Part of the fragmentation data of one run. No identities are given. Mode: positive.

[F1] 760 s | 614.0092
614.0076 100
89.0604 2
221.1351 2
590.9820 2
339.7198 1
594.2570 1
265.1602 1
608.6835 1
586.3568 1
133.0875 1
314.8570 1
535.3297 1
210.1154 1
594.7257 1
410.7160 1
471.4564 1

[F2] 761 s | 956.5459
956.5490 100
952.5232 1
934.6877 1
946.0186 1

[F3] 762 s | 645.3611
645.3647 100
630.6770 2
287.1534 1
643.8543 1
637.5690 1
642.8617 1
629.3066 1
631.0131 1
387.8637 1
629.9807 1
633.2972 1
555.9710 1

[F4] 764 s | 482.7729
482.7708 100
478.7914 14
479.0422 10
467.7853 3
479.2805 2
468.0284 2
309.1863 2
412.2167 1
233.7793 1
477.7677 1
199.1307 1
461.5511 1
177.1148 1
102.0669 1
474.2818 1
446.0045 1
478.0297 1
314.8625 1
254.1390 1
193.9959 1
133.0837 1
89.0566 1

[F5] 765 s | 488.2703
488.2769 100
484.5420 4
484.0552 4
484.2893 3
321.8430 3
265.1656 3
477.2610 2
380.8960 2
484.0132 2
380.7327 2
177.1111 2
483.7664 2
378.1836 2
243.1530 2
277.8188 1
380.8737 1
287.1828 1
402.9912 1
279.1535 1
395.7156 1
144.0777 1
263.1397 1

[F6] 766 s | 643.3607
643.3591 100
623.7211 3
640.8096 2
637.0500 2
255.1376 2
638.0460 2
624.0352 2
638.3665 2
636.3511 1
73.0627 1
300.1836 1
221.1328 1
133.0862 1
243.1561 1

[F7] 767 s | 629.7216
629.7197 100
243.1509 8
177.1145 7
89.0596 4
599.6035 4
626.8520 4
624.0306 4
300.1898 4
124.0807 3
265.1651 3
371.2293 3
441.2740 3
449.8033 2
212.1354 2
235.8135 2
117.0908 2
592.2538 2
529.3074 2
219.1230 2
452.2569 2
220.8144 2
73.0262 2

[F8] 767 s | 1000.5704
1000.5725 100
998.6510 2
999.0043 2
998.9618 1
989.2181 1
998.8007 1
939.5220 1

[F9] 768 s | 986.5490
986.5489 100
943.7016 2
983.5283 2
984.6434 1
935.7444 1

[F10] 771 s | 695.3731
695.3748 100
680.0375 10
680.3688 5
693.4351 3
693.2089 2
692.1317 2
592.6699 2
680.6955 1
680.1423 1
315.1587 1
607.0167 1
632.3912 1
675.4172 1
692.7672 1
673.7132 1
681.0418 1
675.0670 1
441.6819 1
513.8637 1
693.2874 1
681.2663 1
620.4636 1

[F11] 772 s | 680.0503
680.0519 100
665.3603 6
665.6938 5
678.2079 4
660.3889 4
658.3599 3
676.8350 3
635.7255 3
626.5298 3
471.7816 2
675.0067 2
254.1452 2
658.7018 2
338.7091 2
219.1227 2
221.1380 1
490.4050 1
274.1768 1
131.0673 1
373.8928 1
320.1834 1
296.1965 1

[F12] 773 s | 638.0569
638.0562 100
133.0861 2
623.2355 2
397.2390 2
331.2019 2
89.0593 1
375.7295 1
551.3361 1
529.3245 1
243.1504 1
131.0686 1
463.7924 1
463.2920 1
395.2286 1
454.2716 1
527.3093 1
309.1927 1
199.1268 1
485.2964 1
617.3679 1
507.8064 1
441.2418 1

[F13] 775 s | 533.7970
533.7970 100
89.0584 13
67.0151 8
133.0880 7
523.0385 6
144.0781 5
522.0435 4
71.0485 4
500.0148 3
453.1153 3
117.0930 3
501.0141 3
498.3199 3
232.1336 3
522.5415 3
73.0673 3
254.1446 3
467.0027 3
176.0558 2
511.7855 2
221.1318 2
73.0296 2

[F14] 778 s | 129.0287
97.0053 100
68.9824 39
84.9587 16
55.0523 16
109.0241 8
79.0115 8
94.9863 8
62.9816 6
70.9823 5
55.9349 5
56.9429 3
97.0376 1
97.1145 1

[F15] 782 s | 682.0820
682.0802 100
309.2145 5
628.5120 5
678.6584 5
460.8583 5
677.5364 4
672.8399 4
632.3806 4
146.0915 4
680.5032 3
657.9182 3
177.1160 3
551.8427 2
595.8549 2
551.3429 2
664.4996 2
485.2912 2
632.7115 2
677.6077 2
243.1468 2
157.0686 2
678.0259 2

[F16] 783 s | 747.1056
747.1088 100
741.0952 2
89.0600 2
744.8710 2
744.0019 1
745.0782 1
742.7301 1
744.7732 1
712.7830 1
729.2574 1
740.1789 1
735.5525 1
280.1552 1
684.0360 1
309.1526 1
447.7227 1
309.1705 1
409.7863 1
734.0391 1
194.1081 1

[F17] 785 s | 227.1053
84.9603 100
148.9590 50
167.0228 47
90.9769 44
144.9592 36
198.9083 35
162.9004 33
164.9421 24
97.0982 20
195.0809 11
208.9182 8
198.9300 7
84.9881 3

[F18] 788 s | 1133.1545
1133.1537 100
926.1448 1
980.2718 1
1126.2712 1
873.3900 1

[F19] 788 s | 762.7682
762.7676 100
547.4982 2
749.5578 2
759.5875 2
612.9439 1
276.0077 1
656.8181 1
741.0945 1
715.9197 1

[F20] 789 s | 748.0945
748.0943 100
697.7099 3
739.9922 3
706.5641 3
619.5449 3
685.8091 3
255.1463 3
746.3705 2
743.7466 1
742.1013 1
550.3124 1
641.6318 1

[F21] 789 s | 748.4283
748.4304 100
740.5214 3
685.6653 3
573.6691 2
177.0928 2
733.3832 1
584.7264 1
551.3147 1
739.8931 1

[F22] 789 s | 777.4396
777.4426 100
745.4760 2
558.2925 2
769.9738 1
720.1425 1
677.0839 1
535.6323 1
73.0626 1
750.8298 1
736.9489 1

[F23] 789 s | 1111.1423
1111.1420 100
1108.9067 4
1103.5560 1
1081.3994 1

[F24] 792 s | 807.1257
807.1245 100
805.0880 5
804.0736 3
804.8127 2
803.6853 2
801.7707 2
798.7041 2
798.0891 2
804.4012 2
751.0721 2
86.0958 1
804.9326 1
789.0579 1
761.5218 1
747.6586 1
54.0683 1
371.1680 1
801.8492 1
801.8834 1
775.3549 1
776.4286 1
805.1935 1

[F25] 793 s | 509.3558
509.3524 100
266.1734 79
267.1794 3
447.8968 2
268.1212 2
210.1159 1
477.0651 1
485.7935 1
490.9313 1

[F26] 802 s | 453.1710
435.1616 100
453.1719 65
333.1115 23
315.1018 10
444.3491 6
282.1919 6
340.2650 6
126.0633 4
191.0296 4
276.7271 4
181.0858 3
407.2328 3
227.0924 3
105.0686 3
225.1609 3
436.5323 3
409.1628 2
361.2007 2
213.0522 2
379.2386 1
317.0585 1
98.9726 1

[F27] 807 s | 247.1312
247.1302 100
183.0703 78
170.9266 76
189.0213 72
84.9603 71
54.9860 66
57.0707 44
214.9152 38
140.9153 36
163.1088 35
183.0272 35
138.9699 29
186.9406 22
215.0613 22
182.9650 15
182.8730 14
182.9331 11
136.9292 9
142.9787 9
137.1597 4
55.0126 4
203.0537 2

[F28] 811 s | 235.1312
235.1332 100
57.0685 65
216.9752 64
170.9891 50
174.9697 49
118.9256 39
91.0513 30
207.1389 24
165.1226 18
98.9763 15
57.0829 10
232.1964 7
207.1638 3
118.9841 2
175.0391 2

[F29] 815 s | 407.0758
246.1470 100
331.2535 87
80.0575 83
305.2054 79
342.8668 68
273.0808 59
407.0764 53
228.9298 50
58.0634 48
89.0585 45
388.8055 43
145.1009 42
209.9528 42
328.9814 42
226.1854 40
333.1437 35
357.0162 34
235.0920 34
233.1495 33
191.0701 32
223.0759 32
307.1494 31

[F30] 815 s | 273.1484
273.1490 100
204.9624 16
129.0680 15
204.9111 9
57.0699 9
142.9130 8
182.9194 7
84.9592 6
205.9203 5
241.1461 4
71.0837 4
242.9785 3
182.9612 3
175.0069 2
210.2016 2
208.9288 1

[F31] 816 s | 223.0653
207.0334 100
149.0243 28
155.9785 16
84.9616 15
55.0541 15
83.0840 12
174.9682 12
172.9667 11
208.0306 10
167.1043 10
165.0844 9
178.9586 9
166.9287 8
152.9048 8
186.9751 7
116.9685 6
211.9185 4
161.0853 4
84.9817 2
178.9829 2

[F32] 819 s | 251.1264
187.0599 100
219.0905 46
142.9818 34
80.9481 27
68.9954 25
233.1559 21
193.8705 19
97.0640 18
121.0993 17
133.1049 16
251.1257 13
174.9899 12
98.9833 11
94.0164 11
186.8223 10
205.0534 9
172.9907 9
84.9576 9
235.1052 8
186.9833 7
192.9389 7
202.9001 6

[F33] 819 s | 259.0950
196.9441 100
196.8577 87
208.9340 80
194.9668 74
194.9084 60
194.9317 59
227.0517 47
208.9583 46
197.0273 40
161.0952 38
196.1407 29
194.9829 24
188.9414 21
139.1230 18
197.0448 14
195.0420 6
227.1144 5

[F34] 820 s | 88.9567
57.0700 100
86.9539 73
63.9883 53
65.9753 39
56.9417 12
60.9512 6

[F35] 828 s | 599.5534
282.2623 100
599.5541 47
326.2883 42
281.2639 15
144.0785 11
55.0523 10
283.2614 8
134.0909 7
581.5309 6
301.2024 6
221.1329 5
177.1102 5
518.9733 4
300.2900 4
97.0632 3
557.3694 3
474.9783 3
256.2679 3
542.2776 2
89.0595 2
326.3571 1
327.0167 1

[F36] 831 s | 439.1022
439.1041 100
55.0526 56
379.9142 37
214.9193 36
419.2576 29
205.8890 25
360.8809 22
362.9965 22
177.1103 22
152.8903 18
394.2616 16
387.0386 14
327.0480 12
333.6749 10
251.9419 9
419.2899 7
399.1500 6
292.0545 5
259.7417 3
205.9252 2

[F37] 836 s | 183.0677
137.0607 100
183.0714 79
123.0436 78
136.9278 30
153.0025 22
165.0130 18
154.9796 18
88.9547 16
132.9789 15
129.9500 13
133.0267 13
57.0688 11
118.9628 10
90.9005 8
135.0461 7
165.0496 6
133.9046 6
56.9627 4
111.9938 4
137.0894 3
121.0055 3

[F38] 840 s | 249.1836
249.1831 100
58.9618 58
84.9598 39
190.1000 35
83.0845 26
151.0240 12
190.1571 11
129.0006 10
58.9784 9
190.1283 4
184.9619 4
101.0548 3
58.9988 2

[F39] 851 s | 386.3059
386.3023 100
257.1558 37
191.1435 16
313.2169 15
369.2800 6
295.1984 6
135.0783 6
354.1145 3
296.1976 3
368.9079 3
242.0475 3
201.1869 3
212.1727 3
354.0298 3
367.8881 2
321.8945 2
355.2343 2
368.2104 2
177.1241 2
359.7201 2
323.0218 1
355.0240 1

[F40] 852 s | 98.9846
98.9847 100
70.9797 79
55.9821 10
80.9723 9
89.9784 8
88.9906 3
57.0310 3
71.0598 2
71.0169 1

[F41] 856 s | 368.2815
368.2797 100
319.0309 45
346.7073 11
302.6814 10
351.0130 6
258.8460 6
320.0312 6
309.1714 6
243.1460 5
335.9029 4
313.1160 4
350.9351 3
85.0290 3
336.1100 3
336.9441 3
312.0346 3
352.1052 2
351.2561 2
337.0978 2
346.7488 2
335.9507 2
129.9498 1

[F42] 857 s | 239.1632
239.1609 100
162.9966 32
84.9587 23
163.0724 22
109.1052 19
160.9387 15
59.0493 14
174.9382 12
84.9693 7
220.9397 4
109.1291 1

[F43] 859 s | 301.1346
127.0063 100
255.1270 29
213.0783 15
57.0695 12
240.2295 10
199.0811 10
84.9583 8
84.9084 8
152.9481 8
135.1144 7
161.1305 7
205.0139 7
255.2542 7
223.1641 6
282.9258 6
282.3185 5
265.1410 5
71.9119 4
250.9000 4
173.0083 3
254.1059 3
218.9357 3

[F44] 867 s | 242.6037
227.0842 100
71.0847 12
177.0909 8
199.0378 5
210.9491 5
225.1859 4
210.9859 4
159.0076 4
105.0697 4
209.9528 3
166.1335 3
119.0794 3
225.1493 3
57.0686 2
224.9686 2
227.1406 2
224.0090 1
79.9923 1

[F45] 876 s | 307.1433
307.1453 100
85.1014 24
271.1976 21
160.9890 21
97.0300 19
197.0811 18
209.1489 15
184.1744 15
102.0890 12
214.9457 10
205.0122 7
256.9049 6
95.9722 5
192.9409 5
256.9415 4
279.1098 3
289.2025 3

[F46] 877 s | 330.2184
211.0877 100
253.1340 88
183.0906 51
285.1610 27
280.8291 25
80.9476 19
266.9164 17
231.2155 11
137.0559 9
242.1036 9
280.9352 9
254.1441 9
257.1912 7
284.9585 6
277.2113 6
297.0388 5
268.0472 5
167.0752 5
134.0190 5
242.2438 5
253.2191 4
294.8865 4

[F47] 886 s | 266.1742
266.1722 100
238.1114 28
55.0513 5
188.9892 3

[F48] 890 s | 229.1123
197.0852 100
99.0430 21
164.9786 12
135.0495 9
67.0532 8
118.9199 8
183.0468 5
82.0725 4
67.0666 3
119.0447 2

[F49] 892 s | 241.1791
84.9598 100
55.0531 81
93.0681 63
170.0688 51
69.0699 48
214.9000 33
190.9675 31
139.0777 27
211.0717 26
88.9779 23
99.0798 22
176.9477 20
197.0858 18
101.0942 14
82.9469 13
208.9326 13
158.9751 13
191.9415 9
190.9450 5
84.9951 2

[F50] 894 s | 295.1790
295.1807 100
157.0797 7
239.0939 6
95.0838 6
199.1820 6
263.1268 5
191.1756 5
262.9119 5
135.1201 4
245.0116 4
263.0252 4
248.9929 3
267.1991 3
165.1373 3
276.9543 3
221.0811 2
239.1209 2
259.1036 2
277.2192 1
222.1213 1
192.9849 1
190.1231 1

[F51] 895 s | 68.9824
55.3111 100

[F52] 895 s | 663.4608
607.3923 100
551.3300 71
495.2656 46
632.8475 21
155.0962 21
660.9993 20
232.0955 20
287.1492 20
199.0926 17
280.6893 16
133.0867 16
249.9955 14
381.2163 12
267.1535 10
73.0268 9
496.2616 9
439.1978 8
387.0535 7
632.1126 7
80.0544 7
478.9616 6
613.3560 6

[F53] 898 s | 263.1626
84.9607 100
124.9895 84
214.0202 80
228.1633 78
128.9658 72
95.0847 55
227.0419 48
191.1453 47
244.9057 45
202.9155 45
198.9367 43
235.0861 40
109.0973 36
229.1773 25
142.9854 25
211.9529 18
231.8157 14
219.0385 14
199.1303 9
199.7884 7
207.1188 7

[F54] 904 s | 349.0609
349.0601 100
300.9275 93
97.0645 83
107.0457 67
245.0714 65
227.0726 64
114.0702 56
263.1413 54
331.1528 47
118.8742 39
243.2921 37
90.0527 22
249.1601 20
314.2854 20
69.0720 18
346.6854 16
315.0343 14
57.0683 11
287.0409 9
97.1042 6

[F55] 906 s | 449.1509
449.1510 100
393.0889 16
416.9539 4
133.0826 4
398.3463 4
374.8698 3
369.3739 2
433.7648 2
430.3721 2
417.1827 1
432.3281 1
392.3532 1
393.1570 1
394.8061 1
442.5213 1
417.3568 1

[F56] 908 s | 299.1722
211.0879 100
183.0921 26
210.0761 11
253.1293 10
190.9452 4
212.0849 4
235.2040 3
299.1679 3
228.0905 3
133.0392 3
271.1440 2
220.8816 2
239.1206 1
211.1442 1
229.1036 1
193.0718 1
92.0457 1
90.9778 1

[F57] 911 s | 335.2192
335.2200 100
190.9981 3
250.1478 3
317.9760 3
318.6729 3
287.0396 2
302.1656 2
277.1751 2
302.8673 2
302.9148 2
114.1003 2
221.1577 2
291.1089 1
308.9544 1
301.1612 1
113.0628 1

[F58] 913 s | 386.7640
295.1949 100
86.0967 37
191.1438 20
296.1996 18
83.0488 6
293.1784 6
56.9630 6
135.0801 5
166.0624 4
71.0840 4
294.1848 4
163.0191 4
257.1507 4
163.0374 4
355.1291 4
99.1171 3
279.2168 3
311.1649 3
225.0503 3
243.0611 3
356.2734 3
181.0242 3

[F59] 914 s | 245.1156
147.1193 100
57.0689 66
181.0253 61
245.1130 50
149.1298 44
209.1852 40
181.1017 35
180.9591 28
200.9052 28
116.9578 24
84.9590 24
118.9425 19
192.1786 15
57.0834 13
183.0129 10

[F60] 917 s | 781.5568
781.5559 100
778.7653 4
625.1757 4
89.0601 4
772.5472 3
87.1004 3
775.6976 2
766.0630 2
642.4842 2
577.5111 2
749.4542 1
369.3846 1
478.3279 1
598.4926 1
735.5597 1
757.5677 1
773.2665 1
715.0437 1
754.4143 1
774.1873 1
767.0507 1
778.0818 1

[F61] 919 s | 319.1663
319.1678 100
256.9984 59
122.0812 21
111.0792 20
123.0838 19
147.1154 15
229.1549 11
242.1084 10
287.0068 10
185.1300 10
283.1874 9
251.0780 9
255.8399 9
79.0557 9
127.1103 9
160.9929 8
179.1744 7
257.9998 7
298.9404 7
135.1160 6
274.1182 5
212.9673 5

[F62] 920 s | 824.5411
756.5541 100
697.4750 23
478.3305 19
757.5519 18
86.0969 12
573.4855 10
551.5021 6
574.4885 6
146.9823 5
81.0688 5
497.2049 4
824.5414 4
801.3954 4
373.1839 4
361.2776 3
456.1389 3
702.0231 3
82.9436 3
747.0811 3
698.4795 3
460.0213 3
466.1844 2

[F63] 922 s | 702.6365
332.3319 100
333.3361 98
334.3407 10
184.0760 2
240.2625 2
333.3983 2
634.8553 2
91.0554 2
241.2704 1
531.2424 1
332.6786 1
334.2889 1

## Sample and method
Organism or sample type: Mus musculus
Acquired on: 6545 Q-TOF LC/MS
Study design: Bronchoalveolar lavage fluid from mice with or without induced acute respiratory distress syndrome was analysed by untargeted metabolomics. ARDS mice were treated with engineered extracellular vesicles carrying IL-10 or IL-4, and compared with sham-treated and LPS-only mice and with healthy controls.
This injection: treatment: untreated control; extract: chloroform-methanol-water (1:3:1); health: healthy; latitude and longitude as deposited: 40.00 N, 83.02 W; material: bronchoalveolar lavage fluid
Study: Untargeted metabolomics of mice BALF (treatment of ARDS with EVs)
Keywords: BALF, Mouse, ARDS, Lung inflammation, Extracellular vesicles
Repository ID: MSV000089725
